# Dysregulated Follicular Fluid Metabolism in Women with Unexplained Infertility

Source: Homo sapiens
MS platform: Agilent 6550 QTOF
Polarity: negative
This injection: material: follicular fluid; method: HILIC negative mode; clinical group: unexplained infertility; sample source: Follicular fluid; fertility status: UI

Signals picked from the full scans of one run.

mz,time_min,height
249.038,0.17,4.8e2
246.926,0.20,4.2e2
651.096,0.20,4.1e2
255.230,0.24,4.3e2
610.060,0.25,3.0e2
222.843,0.27,5.0e2
151.921,0.27,3.9e2
256.825,0.30,5.2e2
206.973,0.30,5.1e2
267.847,0.30,3.8e2
156.954,0.32,5.2e2
170.946,0.34,6.3e2
222.811,0.34,4.8e2
263.845,0.34,4.6e2
231.870,0.34,4.6e2
218.815,0.35,5.7e2
165.840,0.35,5.7e2
112.905,0.35,5.1e2
110.909,0.37,6.3e2
256.955,0.37,5.8e2
156.925,0.40,6.8e2
230.849,0.40,6.4e2
196.911,0.40,5.4e2
186.873,0.42,4.8e2
230.955,0.44,6.3e2
343.994,0.44,4.4e2
426.064,0.45,3.9e2
200.919,0.47,4.6e2
306.936,0.47,4.1e2
176.044,0.51,3.9e2
239.902,0.52,4.7e2
245.092,0.54,8.4e2
247.042,0.54,7.4e2
218.814,0.54,6.5e2
185.877,0.54,6.3e2
162.019,0.56,5.2e2
182.953,0.56,4.9e2
283.262,0.56,4.8e2
258.821,0.56,3.5e2
154.975,0.57,4.9e2
152.979,0.59,5.7e2
135.899,0.59,5.1e2
145.930,0.61,7.6e2
170.893,0.61,5.3e2
884.340,0.74,1.3e3
867.853,0.82,1.3e3
733.358,0.82,1.2e3
816.359,0.82,9.5e2
262.975,0.91,1.2e3
979.312,0.91,1.1e3
259.073,1.14,1.2e3
322.014,1.21,1.0e3
181.966,1.36,1.4e3
543.017,1.36,1.3e3
308.059,1.50,1.1e3
294.960,1.50,9.1e2
116.995,1.50,6.9e2
123.007,1.58,1.2e3
429.024,1.58,9.6e2
429.101,1.58,8.5e2
364.965,1.58,7.4e2
335.930,1.66,1.2e3
221.966,1.84,1.1e3
192.989,1.91,5.0e2
283.003,1.91,4.1e2
162.911,1.98,4.8e2
232.996,2.04,1.3e3
176.825,2.04,1.3e3
648.084,2.04,1.3e3
354.933,2.04,1.3e3
287.917,2.04,1.1e3
344.901,2.04,1.0e3
138.859,2.04,1.0e3
288.941,2.04,1.0e3
239.015,2.04,9.6e2
116.973,2.04,7.9e2
414.963,2.04,7.3e2
274.054,2.04,7.2e2
162.019,2.04,7.2e2
404.858,2.04,5.7e2
136.930,2.04,4.5e2
346.986,2.04,3.9e2
222.969,2.06,1.3e3
228.903,2.06,1.1e3
248.961,2.06,1.1e3
552.026,2.06,8.3e2
231.897,2.06,8.3e2
242.989,2.06,6.9e2
146.961,2.06,6.9e2
472.919,2.06,6.6e2
183.878,2.06,6.5e2
480.955,2.06,5.2e2
131.082,2.06,5.0e2
172.958,2.06,4.5e2
296.050,2.09,9.1e2
470.923,2.09,7.3e2
444.675,2.09,5.5e2
236.866,2.09,4.7e2
208.844,2.15,1.4e3
185.875,2.15,1.0e3
